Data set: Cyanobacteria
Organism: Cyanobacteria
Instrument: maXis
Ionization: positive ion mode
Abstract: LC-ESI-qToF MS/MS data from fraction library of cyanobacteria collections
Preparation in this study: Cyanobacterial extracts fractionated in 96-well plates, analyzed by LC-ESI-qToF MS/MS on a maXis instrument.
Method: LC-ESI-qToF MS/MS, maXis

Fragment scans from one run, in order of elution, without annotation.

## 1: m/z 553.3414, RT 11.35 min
# m/z,int
188.1544,0.06
226.9503,0.09
256.2633,0.07
282.3130,0.08
394.3425,0.08
441.2162,0.08
496.2377,0.06
497.2782,1.00
498.2842,0.27
499.2914,0.11
538.3079,0.15
550.6276,0.12
551.5994,0.06
551.6348,0.08

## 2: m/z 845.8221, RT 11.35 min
# m/z,int
394.3453,1.00
395.3493,0.29
396.3534,0.06
452.4798,0.31
453.4838,0.16

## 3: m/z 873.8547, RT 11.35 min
# m/z,int
158.9630,0.05
226.9498,0.10
394.3452,1.00
395.3479,0.27
396.3511,0.07
480.5134,0.38
481.5155,0.09
566.8862,0.04

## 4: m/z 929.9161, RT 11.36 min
# m/z,int
226.9510,0.06
363.1710,0.12
394.3457,1.00
395.3487,0.54
396.3482,0.21
419.2347,0.05
430.9211,0.06
475.2911,0.16
476.2992,0.12
536.5757,0.31
537.5262,0.05
537.5784,0.17
538.5861,0.05
926.5953,0.05

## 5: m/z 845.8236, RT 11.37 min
# m/z,int
394.3443,1.00
395.3464,0.31
452.4799,0.31
453.4827,0.10

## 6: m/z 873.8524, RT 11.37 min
# m/z,int
158.9604,0.05
226.9504,0.30
283.2216,0.06
362.9205,0.06
394.3434,1.00
395.3461,0.40
396.3506,0.08
420.8153,0.05
430.9095,0.06
478.4037,0.08
480.5125,0.54
481.5192,0.11
566.8853,0.05
871.5401,0.05

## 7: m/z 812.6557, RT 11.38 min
# m/z,int
226.9498,0.14
231.1537,0.04
270.9721,0.06
362.9236,0.06
394.3434,1.00
395.3444,0.38
396.3539,0.07
567.8907,0.05
608.8954,0.04
610.7172,0.04
809.0139,0.04
812.6671,0.04

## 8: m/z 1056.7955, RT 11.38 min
# m/z,int
158.9625,0.08
226.9494,0.20
242.9233,0.10
362.9290,0.17
394.3445,1.00
395.3510,0.35
551.3162,0.16
607.3866,0.15
608.3844,0.09
663.4514,0.20
666.8031,0.07
779.4762,0.07
923.8193,0.07
1056.7811,0.17

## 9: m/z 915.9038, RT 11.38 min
# m/z,int
176.9307,0.08
197.9794,0.08
226.9538,0.20
362.9268,0.11
394.3444,1.00
395.3438,0.44
431.9158,0.12
438.5041,0.12
480.1457,0.08
494.5586,0.26
495.5736,0.10
522.5577,0.25
523.5618,0.16
535.2537,0.09

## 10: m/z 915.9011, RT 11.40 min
# m/z,int
226.9486,0.39
264.9681,0.10
321.1729,0.12
362.9217,0.13
364.9279,0.11
394.3444,1.00
395.3497,0.23
482.8965,0.11
494.5609,0.28
495.5666,0.17
522.5539,0.17
527.3766,0.14
591.2445,0.18
806.7159,0.11

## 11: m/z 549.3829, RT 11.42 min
# m/z,int
226.9612,0.06
228.2314,0.07
243.9364,0.07
267.2095,0.08
272.1483,0.08
440.3718,0.07
476.3080,0.07
478.3083,0.08
497.2767,0.11
505.2750,0.06
545.3532,0.07
547.4308,0.06
547.5866,0.10
549.3793,1.00

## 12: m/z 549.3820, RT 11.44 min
# m/z,int
282.3140,0.10
305.1383,0.14
331.1681,0.05
345.2045,0.05
434.9016,0.05
442.2210,0.05
466.5382,0.06
477.3045,0.06
489.3465,0.05
546.3708,0.09
547.3551,0.10
547.4088,0.07
547.8395,0.06
549.3816,1.00

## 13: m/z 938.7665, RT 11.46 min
# m/z,int
158.9610,0.15
192.0880,0.14
226.9509,1.00
227.9659,0.13
294.9355,0.20
362.9213,0.23
394.3413,0.31
430.9218,0.21
498.9015,0.31
522.5991,0.16
523.6144,0.15
566.8954,0.13
634.8782,0.24
702.8554,0.16

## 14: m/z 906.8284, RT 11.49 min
# m/z,int
158.9657,0.17
226.9516,1.00
245.2821,0.15
294.9379,0.30
362.9250,0.28
430.9116,0.17
494.5665,0.15
498.8908,0.22
634.8799,0.34
635.8809,0.13
702.8649,0.27
770.8510,0.34
852.7979,0.12
904.5662,0.17

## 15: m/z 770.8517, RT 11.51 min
# m/z,int
158.9623,0.34
226.9515,1.00
277.1767,0.10
320.8798,0.10
362.9261,0.31
430.9170,0.39
431.9099,0.11
498.9033,0.22
566.8914,0.32
634.8777,0.27
702.8635,0.24
704.6258,0.11
726.6236,0.10
770.8477,0.12

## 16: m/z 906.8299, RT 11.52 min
# m/z,int
158.9631,0.16
226.9519,1.00
294.9402,0.11
362.9274,0.27
394.3557,0.12
430.9199,0.25
460.2323,0.10
498.8956,0.11
634.8776,0.20
664.4100,0.10
702.8683,0.14
703.8713,0.16
770.8540,0.22
903.5668,0.10

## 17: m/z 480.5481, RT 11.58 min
# m/z,int
110.1216,0.35
136.9974,0.25
227.0092,0.28
228.2763,0.39
256.3178,0.24
321.0314,0.24
404.7575,0.30
408.4258,0.20
435.0065,0.28
441.4034,1.00
442.4029,0.37
449.1823,0.29
478.5598,0.28

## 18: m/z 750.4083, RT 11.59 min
# m/z,int
139.9183,0.09
200.9974,0.09
227.0057,0.17
320.9423,0.09
345.2915,0.10
431.0155,0.15
491.0644,0.10
709.5514,1.00
710.5518,0.45
711.5531,0.24
712.5556,0.21
747.0211,0.09
748.0276,0.16
748.1553,0.12

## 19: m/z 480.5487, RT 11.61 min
# m/z,int
158.9633,0.06
230.9210,0.05
242.2786,0.06
256.2634,0.07
256.2995,0.06
257.2596,0.06
276.9330,0.05
409.3240,0.05
415.1716,0.05
441.2961,0.13
461.2419,0.06
477.4894,0.06
478.4798,0.06
480.5474,1.00

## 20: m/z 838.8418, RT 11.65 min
# m/z,int
158.9593,0.14
200.9551,0.07
226.9509,1.00
233.0717,0.07
362.9298,0.23
430.9197,0.22
498.9101,0.19
499.8896,0.08
566.8897,0.29
634.8693,0.17
661.7849,0.07
702.8721,0.19
704.6130,0.12
767.7226,0.09

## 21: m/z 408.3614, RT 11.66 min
# m/z,int
106.0705,0.06
134.0982,0.12
148.1133,0.12
164.0156,0.06
175.9552,0.06
201.8728,0.06
226.9463,0.06
271.8898,0.06
279.1581,0.05
336.2769,0.06
337.2682,0.06
406.1982,0.06
406.2766,0.13
408.3633,1.00

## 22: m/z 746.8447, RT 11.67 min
# m/z,int
158.9626,0.08
200.9472,0.15
226.9514,0.23
378.9061,0.10
406.8289,0.13
430.9144,0.16
498.9037,0.13
583.6690,0.09
675.6458,0.09
693.3584,0.08
709.3790,1.00
710.3847,0.37
711.3768,0.12
746.8487,0.28

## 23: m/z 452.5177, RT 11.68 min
# m/z,int
157.0553,0.08
261.0252,0.06
319.3404,0.05
352.0981,0.05
383.2883,0.05
384.7002,0.05
410.9377,0.06
413.2698,0.05
450.2258,0.05
452.5193,1.00

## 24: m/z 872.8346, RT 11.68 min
# m/z,int
158.9609,0.17
204.1070,0.09
226.9484,1.00
362.9250,0.25
362.9631,0.09
430.9174,0.12
452.5235,0.09
453.5260,0.09
472.8875,0.08
566.8866,0.18
702.8519,0.35
828.7579,0.10
869.6962,0.21
870.7339,0.09

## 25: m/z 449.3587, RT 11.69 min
# m/z,int
160.9757,0.58
175.0330,0.55
200.2440,0.64
226.9471,1.00
242.9195,0.48
244.9449,0.66
256.2972,0.60
259.0187,0.51
261.0252,0.77
282.3158,0.58
304.2569,0.51
340.2665,0.52
350.8034,0.70
385.1736,0.60

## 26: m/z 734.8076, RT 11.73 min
# m/z,int
158.9601,0.20
200.9535,0.09
226.9492,1.00
267.9706,0.09
304.9643,0.08
362.9196,0.34
430.9153,0.36
468.4293,0.09
494.5495,0.09
498.8981,0.25
602.7847,0.09
731.1428,0.08
732.6553,0.09
732.8406,0.12

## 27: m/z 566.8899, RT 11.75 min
# m/z,int
145.0177,0.10
158.8990,0.08
158.9622,0.70
159.9724,0.08
226.9494,0.75
294.9328,0.27
362.9261,1.00
363.9268,0.12
364.9420,0.09
430.9123,0.53
450.9775,0.09
495.3076,0.09
564.6086,0.24
564.9084,0.09

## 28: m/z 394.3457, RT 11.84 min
# m/z,int
90.9773,0.04
134.0937,0.09
135.0964,0.08
156.9801,0.04
158.9583,0.07
201.9964,0.04
226.9472,0.22
286.3088,0.04
322.2628,0.03
323.2603,0.04
380.3277,0.03
392.2589,0.04
392.3180,0.03
394.3456,1.00

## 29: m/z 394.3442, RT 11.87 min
# m/z,int
54.9663,0.07
134.0966,0.13
135.0486,0.07
158.9662,0.16
226.9470,0.09
291.1887,0.07
309.2510,0.09
314.2099,0.06
323.2558,0.06
324.2627,0.11
348.3494,0.07
392.2029,0.08
392.3803,0.08
394.3452,1.00

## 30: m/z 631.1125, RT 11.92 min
# m/z,int
158.9995,0.40
181.9959,0.07
227.0054,1.00
227.0434,0.07
228.0099,0.12
296.9306,0.07
330.2559,0.08
352.9720,0.07
363.0129,0.55
431.0168,0.36
494.3694,0.07
499.0196,0.18
628.5543,0.09
629.5989,0.08

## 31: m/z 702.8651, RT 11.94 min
# m/z,int
159.0049,0.29
224.9878,0.07
227.0056,1.00
228.0106,0.10
295.0151,0.09
363.0121,0.27
431.0191,0.90
432.0153,0.11
433.0207,0.10
499.0193,0.08
552.6418,0.07
567.0259,0.17
661.6118,0.08
700.1706,0.08

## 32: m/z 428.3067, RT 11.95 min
# m/z,int
90.9996,0.08
159.0015,0.10
227.0053,1.00
228.0139,0.08
240.1031,0.11
258.9541,0.09
275.2316,0.08
286.9588,0.08
356.3024,0.18
358.3052,0.14
363.0109,0.13
369.2219,0.07
390.1777,0.07
425.3911,0.07

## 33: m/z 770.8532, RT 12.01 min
# m/z,int
158.9627,0.29
226.9505,1.00
263.1192,0.18
294.9364,0.10
362.9268,0.38
430.9173,0.35
498.9014,0.47
499.9081,0.10
566.8886,0.20
634.8682,0.11
635.8719,0.11
702.8643,0.18
706.6339,0.19
707.6270,0.10

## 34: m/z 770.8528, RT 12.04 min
# m/z,int
146.1155,0.12
158.9635,0.41
226.9505,1.00
227.9578,0.16
362.9240,0.28
430.9136,0.37
498.9060,0.39
498.9599,0.09
502.9481,0.09
566.8848,0.33
634.8802,0.25
704.6026,0.11
706.6295,0.57
707.6304,0.13

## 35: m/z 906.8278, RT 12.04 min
# m/z,int
226.9497,1.00
228.9543,0.12
294.9381,0.13
362.9247,0.42
363.9260,0.13
430.9131,0.17
531.2333,0.13
566.8803,0.18
634.8721,0.27
702.8606,0.26
770.8484,0.25
838.8384,0.13
903.5547,0.20
904.5510,0.14

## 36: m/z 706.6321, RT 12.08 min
# m/z,int
158.9670,0.13
226.9496,0.48
267.1740,0.08
362.9215,0.16
363.9239,0.12
430.9131,0.35
431.9202,0.11
498.9038,0.14
566.8834,0.14
567.8831,0.09
684.9003,0.08
704.5162,0.08
704.8181,0.10
706.6277,1.00

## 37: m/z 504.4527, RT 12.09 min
# m/z,int
196.1138,0.47
252.8672,0.51
254.2808,0.45
256.2628,0.87
280.2108,0.72
294.2205,0.47
320.8590,1.00
322.2471,0.69
323.2970,0.48
392.3331,0.92
393.3334,0.74
433.2878,0.45
487.4103,0.51
501.3370,0.64

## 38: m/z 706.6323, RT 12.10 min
# m/z,int
158.9609,0.22
226.9496,0.34
294.9353,0.08
362.9235,0.28
430.9126,0.48
431.9179,0.13
432.9254,0.10
498.8991,0.15
566.8805,0.15
703.4500,0.14
703.4982,0.23
704.4597,0.11
704.5133,0.12
706.6300,1.00

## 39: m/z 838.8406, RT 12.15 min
# m/z,int
226.9495,1.00
227.9561,0.08
294.9381,0.11
362.9263,0.17
430.9138,0.17
498.8965,0.10
566.8885,0.20
634.8810,0.15
702.8627,0.16
704.8741,0.09
706.6334,0.58
707.6317,0.21
770.8467,0.10
838.8341,0.11

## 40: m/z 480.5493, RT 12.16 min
# m/z,int
158.9617,0.07
226.9404,0.11
252.2756,0.08
254.2659,0.10
254.2998,0.10
256.2588,0.07
315.7189,0.08
402.1606,0.09
441.2956,0.13
442.2980,0.07
450.2423,0.09
478.4038,0.07
478.5405,0.11
480.5470,1.00

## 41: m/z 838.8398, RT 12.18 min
# m/z,int
136.1084,0.08
158.9604,0.18
226.9500,1.00
227.9468,0.13
294.9388,0.26
362.9216,0.18
430.9141,0.40
566.8911,0.34
634.8707,0.10
702.8631,0.27
706.6313,0.54
707.6369,0.19
708.6453,0.10
708.6954,0.11

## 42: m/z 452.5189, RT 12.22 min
# m/z,int
133.9779,0.07
169.1166,0.06
180.9998,0.07
294.2218,0.36
295.2300,0.07
302.1493,0.07
334.2459,0.07
369.8203,0.07
385.1856,0.06
407.3478,0.07
430.9208,0.06
449.2038,0.08
450.7533,0.07
452.5179,1.00

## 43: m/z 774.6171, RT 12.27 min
# m/z,int
226.9552,0.16
362.9308,0.12
363.9286,0.07
430.9147,0.09
494.5745,0.08
498.9135,0.10
566.8920,0.14
704.6112,0.11
706.6294,1.00
707.6324,0.28
708.6425,0.15
709.6349,0.07
728.6163,0.12
774.6114,0.27

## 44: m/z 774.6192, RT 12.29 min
# m/z,int
158.9615,0.08
226.9488,0.26
362.9254,0.21
390.2551,0.07
430.9113,0.14
431.9198,0.07
498.9010,0.24
566.8895,0.09
634.8724,0.07
705.6348,0.07
706.6287,1.00
707.6320,0.73
708.6343,0.14
772.8583,0.07

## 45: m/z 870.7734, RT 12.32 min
# m/z,int
226.9476,1.00
227.9535,0.12
277.1420,0.12
362.9259,0.23
430.9106,0.58
498.8988,0.18
500.9084,0.12
533.2519,0.11
566.8885,0.16
585.3798,0.15
634.8701,0.19
702.8503,0.22
706.6268,0.21
867.5660,0.17

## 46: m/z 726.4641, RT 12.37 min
# m/z,int
226.9501,0.05
685.4335,1.00
686.4362,0.48
687.4406,0.15

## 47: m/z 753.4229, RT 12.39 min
# m/z,int
158.9617,0.12
226.9458,0.28
420.8288,0.11
449.9084,0.11
685.4350,1.00
686.4402,0.29
687.4471,0.16
709.3750,0.23
710.3771,0.18
711.3754,0.33
712.3901,0.14
726.4678,0.13
749.4937,0.12
753.4200,0.13

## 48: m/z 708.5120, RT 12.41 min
# m/z,int
226.9504,0.12
439.2018,0.11
441.2127,0.10
495.2664,0.67
496.2654,0.27
497.2747,0.09
551.3262,0.31
552.3282,0.17
607.3947,0.12
663.4524,0.74
664.4542,0.41
705.4644,0.09
706.6325,0.39
708.5120,1.00

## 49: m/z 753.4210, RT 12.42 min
# m/z,int
94.0676,0.08
146.1130,0.12
226.9483,0.15
424.2747,0.08
663.5161,0.07
685.4362,1.00
686.4376,0.78
687.4513,0.29
709.3766,0.17
710.3801,0.14
711.3804,0.10
712.3790,0.20
726.4545,0.09
753.4218,0.11

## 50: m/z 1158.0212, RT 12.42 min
# m/z,int
158.9676,0.06
207.7890,0.04
226.9522,0.21
253.8719,0.04
362.9273,0.07
383.2847,0.05
439.1707,0.05
492.5039,0.06
494.5661,1.00
495.5663,0.41
496.5726,0.06
498.9073,0.09
787.7263,0.04
1158.0111,0.08

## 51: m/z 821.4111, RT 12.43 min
# m/z,int
157.0971,0.15
158.1124,0.09
161.1070,0.09
162.1270,0.10
226.9479,0.23
264.1475,0.09
362.9157,0.09
526.8473,0.08
666.8168,0.09
685.4378,1.00
685.5472,0.14
686.4330,0.55
818.5854,0.10
818.6253,0.12

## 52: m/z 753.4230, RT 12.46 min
# m/z,int
94.0657,0.05
128.9623,0.05
158.9631,0.15
345.1197,0.05
510.8442,0.06
685.4358,1.00
686.4374,0.44
687.4475,0.17
709.3771,0.28
710.4000,0.15
711.3776,0.14
712.3898,0.07
727.4782,0.07
753.4160,0.21

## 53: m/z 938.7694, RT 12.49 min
# m/z,int
158.9653,0.26
226.9526,1.00
277.1417,0.15
277.1742,0.37
294.9402,0.15
294.9732,0.14
362.9225,0.15
431.9225,0.12
498.9062,0.16
566.8953,0.19
634.8777,0.15
770.8586,0.13
869.2683,0.13
934.5560,0.14

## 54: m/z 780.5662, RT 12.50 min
# m/z,int
100.1122,0.12
118.1219,1.00
118.1508,0.10
122.0961,0.58
123.0914,0.17
226.9496,0.15
379.9135,0.10
420.8920,0.10
430.9164,0.14
466.0321,0.12
578.7227,0.10
685.4351,0.12
685.4916,0.13
686.4255,0.20
